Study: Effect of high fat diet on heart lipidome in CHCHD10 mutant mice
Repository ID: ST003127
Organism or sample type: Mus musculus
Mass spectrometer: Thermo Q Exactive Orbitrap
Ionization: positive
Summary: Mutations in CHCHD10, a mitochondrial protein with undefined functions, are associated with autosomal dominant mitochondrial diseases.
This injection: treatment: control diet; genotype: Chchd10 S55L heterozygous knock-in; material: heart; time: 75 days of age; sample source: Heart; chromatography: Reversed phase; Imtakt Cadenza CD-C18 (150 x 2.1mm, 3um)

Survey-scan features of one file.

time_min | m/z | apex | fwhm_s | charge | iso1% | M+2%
17.03 | 603.5337 | 5.8e7 | 13 | 1 | 46 | 10
17.03 | 880.5894 | 5.1e7 | 11 | 1 | 49 | 12
17.03 | 863.5629 | 2.6e7 | 11 | 1 | 51 | 19
17.05 | 577.5180 | 8.8e7 | 13 | 1 | 47 | 9
17.05 | 812.5418 | 6.9e7 | 14 | 1 | 46 | 16
17.05 | 749.5329 | 1.8e7 | 14 | 1 | 54 | 11
17.07 | 766.5576 | 4.6e7 | 13 | 1 | 45 | 11
17.07 | 816.5873 | 4.3e7 | 13 | 1 | 55 | -
17.07 | 820.5822 | 3.5e7 | 13 | 1 | 51 | 16
17.07 | 784.5080 | 2.1e7 | 14 | 1 | 46 | 13
17.07 | 784.5230 | 1.5e7 | 14 | 1 | 49 | 18
17.07 | 784.6803 | 6.0e6 | 13 | - | - | -
17.09 | 838.5564 | 2.1e7 | 13 | 1 | 56 | 16
17.11 | 784.5832 | 3.0e9 | 14 | 1 | 49 | 13
17.13 | 816.5513 | 8.1e6 | 10 | 1 | 65 | 23
17.17 | 807.5676 | 1.5e7 | 15 | - | - | -
17.26 | 705.5890 | 1.0e8 | 10 | 1 | 46 | 11
17.26 | 796.5816 | 1.6e7 | 10 | 1 | 53 | 18
17.28 | 690.5063 | 8.2e6 | 11 | 1 | 48 | -
17.30 | 740.5212 | 3.6e8 | 10 | 1 | 46 | 12
17.30 | 792.5880 | 3.5e8 | 10 | 1 | 50 | 14
17.30 | 762.5033 | 9.0e6 | 10 | 1 | 53 | -
17.30 | 599.5027 | 6.5e6 | 10 | 1 | 42 | -
17.34 | 788.5429 | 5.3e7 | 11 | 1 | 48 | -
17.34 | 860.6149 | 1.2e7 | 15 | 1 | 49 | 16
17.36 | 808.5830 | 1.0e9 | 11 | 1 | 53 | -
17.36 | 818.6032 | 7.4e7 | 11 | 1 | 54 | 13
17.36 | 720.5525 | 2.2e7 | 9 | 1 | 42 | 16
17.38 | 830.5661 | 6.4e6 | 11 | 1 | 67 | -
17.40 | 766.5369 | 4.7e8 | 10 | 1 | 48 | 13
17.40 | 625.5182 | 7.1e6 | 10 | 1 | 43 | -
17.42 | 653.5496 | 8.1e6 | 9 | 1 | 49 | 13
17.44 | 753.6122 | 3.7e8 | 11 | 1 | 46 | 12
17.44 | 752.6057 | 2.3e7 | 11 | - | - | -
17.44 | 930.6046 | 1.1e7 | 11 | 1 | 55 | 19
17.44 | 784.6438 | 7.4e6 | 11 | 1 | 38 | -
17.44 | 850.5570 | 6.3e6 | 14 | 1 | 59 | -
17.45 | 792.5531 | 1.9e7 | 22 | 1 | 49 | 15
17.47 | 906.6045 | 9.3e7 | 10 | 1 | 53 | 16
17.47 | 629.5491 | 8.8e7 | 10 | 1 | 47 | 12
17.47 | 889.5782 | 4.4e7 | 10 | 1 | 58 | 16
17.47 | 717.5892 | 2.9e7 | 11 | 1 | 50 | 11
17.49 | 766.5728 | 4.7e8 | 11 | 1 | 48 | 14
17.49 | 810.5965 | 3.4e8 | 24 | 1 | 50 | 14
17.49 | 911.5598 | 6.8e6 | 11 | 1 | 70 | -
17.51 | 746.5683 | 5.3e7 | 11 | 1 | 45 | 13
17.51 | 716.5552 | 6.0e6 | 8 | 1 | 36 | 10
17.57 | 804.5878 | 7.0e6 | 9 | 1 | 50 | -
17.59 | 796.5827 | 1.7e8 | 10 | 1 | 50 | 15
17.61 | 774.5900 | 8.8e6 | 9 | - | - | -
17.61 | 738.5035 | 8.3e6 | 8 | 1 | 45 | -
17.63 | 716.5212 | 3.8e8 | 10 | 1 | 43 | 11
17.63 | 822.5982 | 2.9e7 | 11 | 1 | 52 | 15
17.63 | 575.5032 | 1.0e7 | 10 | 1 | 44 | -
17.63 | 692.5580 | 9.1e6 | 9 | 1 | 40 | 11
17.67 | 743.6043 | 1.7e7 | 11 | 1 | 47 | 14
17.68 | 748.5261 | 8.6e8 | 10 | 1 | 48 | 12
17.68 | 770.5081 | 1.1e7 | 15 | 1 | 50 | -
17.68 | 607.5077 | 5.8e6 | 11 | 1 | 44 | -
17.70 | 838.5571 | 8.7e7 | 13 | 1 | 51 | 16
17.72 | 742.5372 | 3.7e8 | 10 | 1 | 46 | 12
17.72 | 778.5358 | 3.0e7 | 10 | 1 | 54 | -
17.74 | 601.5185 | 7.5e6 | 11 | 1 | 45 | -
17.78 | 774.5415 | 4.0e8 | 10 | 1 | 51 | 14
17.78 | 814.5572 | 2.4e7 | 13 | 1 | 53 | 15
17.78 | 718.5731 | 1.1e7 | 13 | 1 | 47 | 12
17.82 | 768.5886 | 2.0e8 | 9 | 1 | 49 | 13
17.82 | 796.5255 | 1.0e7 | 8 | 1 | 44 | 14
17.84 | 742.5729 | 1.3e8 | 9 | 1 | 47 | 13
17.84 | 804.5876 | 6.9e6 | 9 | 1 | 48 | -
17.86 | 772.5836 | 4.1e8 | 9 | 1 | 48 | 12
17.86 | 794.6038 | 2.3e8 | 9 | 1 | 50 | 13
17.86 | 798.5991 | 5.2e7 | 13 | 1 | 53 | 14
17.88 | 820.6204 | 1.6e7 | 11 | 1 | 46 | 11
17.91 | 810.5992 | 3.9e8 | 18 | 1 | 53 | 14
17.91 | 860.6141 | 4.0e7 | 11 | 1 | 60 | -
17.91 | 655.5652 | 1.6e7 | 10 | 1 | 45 | 13
17.93 | 932.6211 | 2.3e7 | 9 | 1 | 58 | 19
17.93 | 856.5808 | 2.1e7 | 17 | 1 | 60 | -
17.93 | 915.5956 | 9.8e6 | 10 | 1 | 49 | 22
17.95 | 834.5992 | 4.2e9 | 13 | 1 | 53 | 17
17.97 | 766.5369 | 1.8e8 | 11 | 1 | 52 | -
17.97 | 629.5492 | 7.7e7 | 10 | 1 | 43 | 11
17.97 | 889.5782 | 3.5e7 | 10 | 1 | 54 | 15
17.99 | 906.6046 | 6.7e7 | 10 | 1 | 57 | 15
18.05 | 711.5652 | 9.1e7 | 9 | 1 | 40 | 9
18.05 | 776.5570 | 5.1e7 | 10 | 1 | 48 | 11
18.05 | 710.5593 | 5.5e6 | 9 | - | - | -
18.07 | 792.5526 | 1.6e8 | 9 | 1 | 53 | 13
18.07 | 550.6275 | 7.9e6 | 11 | 1 | 44 | -
18.11 | 768.5490 | 3.9e7 | 18 | 1 | 46 | 13
18.12 | 792.5883 | 2.1e8 | 9 | 1 | 51 | -
18.12 | 744.5885 | 9.1e7 | 10 | 1 | 49 | 12
18.14 | 770.6031 | 2.4e7 | 10 | 1 | 46 | -
18.14 | 746.5086 | 7.9e6 | 8 | 1 | 39 | -
18.18 | 724.5266 | 2.5e8 | 9 | 1 | 47 | 11
18.18 | 754.5364 | 2.8e7 | 10 | 1 | 44 | -
18.18 | 818.6038 | 2.1e7 | 16 | 1 | 51 | -
18.18 | 862.6261 | 7.1e6 | 26 | 1 | 47 | 18
18.20 | 822.5984 | 2.0e7 | 9 | 1 | 56 | 22
18.20 | 756.5491 | 1.4e7 | 9 | 1 | 49 | -
18.20 | 508.5810 | 5.6e6 | 9 | 1 | 33 | -
18.20 | 780.5521 | 5.4e6 | 9 | 1 | 48 | -
18.22 | 734.5682 | 1.8e9 | 9 | 1 | 45 | 12
18.22 | 840.5726 | 4.1e7 | 11 | 1 | 52 | 17
18.22 | 772.5255 | 6.1e6 | 10 | 1 | 49 | -
18.24 | 750.5418 | 2.4e8 | 9 | 1 | 45 | 13
18.24 | 864.5719 | 5.9e6 | 11 | - | - | -
18.26 | 798.5986 | 3.7e7 | 9 | 1 | 49 | 12
18.28 | 605.5492 | 3.2e7 | 10 | 1 | 43 | 12
18.28 | 782.5654 | 2.2e7 | 10 | 1 | 54 | -
18.30 | 760.5835 | 4.1e9 | 11 | 1 | 48 | 13
18.30 | 882.6047 | 2.1e7 | 9 | 1 | 45 | 15
18.30 | 865.5775 | 1.4e7 | 11 | 1 | 43 | 26
18.32 | 731.6049 | 2.4e8 | 9 | 1 | 44 | 12
18.32 | 513.5362 | 6.9e7 | 10 | 1 | 32 | 7
18.32 | 531.5468 | 4.4e7 | 10 | 1 | 33 | 8
18.34 | 820.6185 | 1.5e7 | 18 | - | - | -
18.39 | 810.5988 | 5.5e9 | 13 | 1 | 51 | 15
18.41 | 832.5799 | 2.0e7 | 11 | 1 | 57 | -
18.43 | 810.5369 | 2.3e7 | 13 | 1 | 49 | -
18.43 | 821.6220 | 8.3e6 | 17 | 1 | 33 | -
18.45 | 794.6033 | 5.0e7 | 17 | 1 | 54 | -
18.45 | 848.6126 | 8.0e6 | 10 | 1 | 53 | -
18.47 | 836.6137 | 4.7e8 | 11 | 1 | 51 | 15
18.47 | 730.5369 | 1.5e7 | 10 | 1 | 51 | 18
18.49 | 770.5607 | 5.2e6 | 9 | - | - | -
18.51 | 768.5523 | 3.5e7 | 13 | - | - | -
18.51 | 818.5667 | 2.2e7 | 10 | 1 | 51 | 15
18.53 | 792.5521 | 2.1e9 | 9 | 1 | 51 | 14
18.53 | 757.6204 | 2.2e8 | 8 | 1 | 48 | 13
18.53 | 752.5574 | 4.8e7 | 9 | 1 | 51 | 14
18.53 | 700.5261 | 4.8e7 | 10 | 1 | 44 | 11
18.53 | 783.6366 | 8.1e6 | 10 | 1 | 61 | -
18.55 | 651.5334 | 2.7e7 | 9 | 1 | 51 | 13
18.55 | 814.5331 | 1.5e7 | 9 | 1 | 57 | -
18.55 | 778.5729 | 1.4e7 | 9 | 1 | 61 | 17
18.55 | 762.5428 | 1.1e7 | 11 | 1 | 56 | 19
18.55 | 770.6035 | 7.9e6 | 9 | 1 | 56 | -
18.56 | 814.6156 | 3.1e7 | 23 | - | - | -
18.56 | 790.5576 | 2.9e7 | 10 | 1 | 46 | -
18.56 | 726.5422 | 2.9e7 | 9 | 1 | 47 | 12
18.60 | 809.6477 | 5.4e6 | 8 | - | - | -
18.62 | 818.6048 | 1.5e7 | 14 | 1 | 52 | -
18.66 | 786.5993 | 8.7e9 | 15 | 1 | 50 | 14
18.72 | 786.5391 | 4.0e7 | 13 | 1 | 59 | 18
18.72 | 808.5794 | 3.1e7 | 16 | - | - | -
18.72 | 786.4595 | 7.1e6 | 14 | - | - | -
18.74 | 848.6150 | 3.3e7 | 13 | 1 | 51 | 19
18.76 | 798.5959 | 6.7e6 | 10 | 1 | 37 | -
18.77 | 750.5420 | 1.8e8 | 10 | 1 | 48 | 13
18.77 | 809.5826 | 1.8e7 | 16 | - | - | -
18.77 | 780.5499 | 8.1e6 | 9 | 1 | 57 | -
18.79 | 824.5539 | 6.4e6 | 15 | 1 | 45 | -
18.81 | 692.5203 | 7.0e6 | 8 | 1 | 35 | -
18.83 | 776.5577 | 5.1e7 | 9 | 1 | 51 | -
18.85 | 824.6141 | 3.1e7 | 9 | 1 | 52 | 18
18.87 | 862.6296 | 1.7e8 | 9 | 1 | 53 | 16
18.87 | 718.5369 | 1.6e8 | 10 | 1 | 45 | 12
18.87 | 577.5194 | 6.5e6 | 8 | 1 | 39 | -
18.89 | 820.6192 | 2.3e7 | 11 | 1 | 54 | -
18.91 | 768.5526 | 2.2e9 | 10 | 1 | 47 | 13
18.91 | 796.6192 | 8.4e7 | 10 | 1 | 53 | 15
18.91 | 627.5335 | 3.7e7 | 10 | 1 | 45 | 12
18.91 | 790.5310 | 1.6e7 | 15 | 1 | 51 | -
18.93 | 836.6143 | 1.3e9 | 10 | 1 | 52 | 16
18.95 | 733.6205 | 1.8e7 | 13 | 1 | 62 | 18
18.97 | 748.5835 | 1.5e7 | 11 | 1 | 46 | -
18.98 | 794.5679 | 1.1e8 | 11 | 1 | 48 | 15
19.00 | 718.5731 | 4.3e7 | 11 | 1 | 46 | -
19.02 | 812.6146 | 2.7e9 | 11 | 1 | 52 | 15
19.06 | 774.5992 | 2.0e8 | 10 | 1 | 48 | 14
19.06 | 744.5879 | 1.2e8 | 10 | 1 | 43 | -
19.06 | 794.6044 | 2.5e7 | 11 | 1 | 66 | -
19.08 | 745.6199 | 7.1e7 | 10 | 1 | 47 | 13
19.10 | 824.6138 | 1.7e8 | 9 | 1 | 55 | 15
19.10 | 772.5816 | 5.3e6 | 15 | - | - | -
19.12 | 850.6292 | 1.3e7 | 18 | 1 | 58 | 22
19.12 | 771.6075 | 5.3e6 | 23 | - | - | -
19.16 | 797.6547 | 5.8e6 | 9 | 1 | 49 | -
19.18 | 744.5529 | 1.5e9 | 10 | 1 | 46 | 12
19.18 | 603.5344 | 3.4e7 | 10 | 1 | 43 | 11
19.18 | 766.5341 | 1.9e7 | 15 | 1 | 45 | -
19.18 | 845.6738 | 6.1e6 | 10 | 1 | 49 | -
19.20 | 520.5082 | 1.7e7 | 9 | 1 | 36 | 9
19.20 | 538.5189 | 1.1e7 | 9 | 1 | 36 | 4
19.20 | 802.5733 | 6.5e6 | 9 | 1 | 48 | 24
19.21 | 776.5573 | 4.4e8 | 9 | 1 | 49 | 15
19.21 | 720.5890 | 1.3e8 | 10 | 1 | 46 | 11
19.21 | 806.5678 | 3.5e7 | 10 | 1 | 53 | -
19.23 | 752.5570 | 1.5e8 | 10 | 1 | 46 | -
19.23 | 771.6362 | 4.9e7 | 10 | 1 | 49 | 14
19.23 | 582.5083 | 9.5e6 | 9 | 1 | 38 | 8
19.23 | 658.5387 | 5.9e6 | 9 | 1 | 45 | 14
19.25 | 746.6041 | 1.7e8 | 10 | 1 | 48 | 13
19.29 | 798.5385 | 7.4e6 | 10 | 1 | 57 | -
19.31 | 796.6194 | 4.6e7 | 10 | 1 | 51 | 11
19.31 | 782.5678 | 1.1e7 | 14 | 1 | 49 | -
19.33 | 800.6147 | 4.9e8 | 9 | 1 | 51 | 14
19.33 | 822.6351 | 1.4e7 | 12 | 1 | 57 | -
